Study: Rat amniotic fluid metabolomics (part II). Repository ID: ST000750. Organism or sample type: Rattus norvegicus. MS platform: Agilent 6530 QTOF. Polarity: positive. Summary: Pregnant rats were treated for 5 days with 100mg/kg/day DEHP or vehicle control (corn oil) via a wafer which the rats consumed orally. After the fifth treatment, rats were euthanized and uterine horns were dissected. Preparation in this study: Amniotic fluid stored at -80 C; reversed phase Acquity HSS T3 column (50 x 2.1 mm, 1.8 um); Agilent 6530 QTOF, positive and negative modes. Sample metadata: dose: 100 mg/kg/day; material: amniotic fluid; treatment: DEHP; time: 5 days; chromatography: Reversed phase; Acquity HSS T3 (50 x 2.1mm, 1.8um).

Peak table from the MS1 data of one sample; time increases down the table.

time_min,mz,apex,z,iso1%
9.36,253.178,2.2e3,-,-
9.37,254.174,1.9e3,-,-
9.45,136.041,1.9e3,-,-
9.46,276.128,2.5e3,-,-
9.47,149.003,2.7e3,-,-
9.47,186.994,2.2e3,-,-
9.48,481.263,6.7e3,1,28
9.48,276.125,2.3e3,-,-
9.48,151.037,2.5e3,-,-
9.49,144.985,2.0e3,-,-
9.63,142.967,4.7e3,-,-
9.64,136.043,2.0e3,-,-
9.78,817.751,1.8e3,-,-
9.85,143.032,2.7e3,-,-
9.86,136.041,1.9e3,-,-
9.88,199.131,3.3e3,-,-
9.88,211.130,2.4e3,-,-
9.97,313.198,2.1e3,-,-
9.99,475.326,6.3e3,1,29
10.03,168.985,2.1e3,-,-
10.05,163.133,5.3e3,1,10
10.09,123.056,3.0e3,-,-
10.10,134.040,2.0e3,-,-
10.11,197.082,3.4e3,1,16
10.12,525.287,4.9e3,1,31
10.23,123.057,5.7e3,-,-
10.23,131.107,5.4e3,-,-
10.23,291.113,7.8e3,-,-
10.23,73.066,3.5e3,-,-
10.23,139.966,2.0e3,-,-
10.24,116.029,2.4e3,-,-
10.26,170.989,2.1e3,-,-
10.33,136.041,2.2e3,-,-
10.37,207.159,9.8e3,-,-
10.37,131.107,5.3e3,-,-
10.37,123.057,4.7e3,-,-
10.37,186.994,1.9e3,-,-
10.38,291.114,6.5e3,1,15
10.38,73.066,4.3e3,-,-
10.39,870.405,1.8e3,2,61
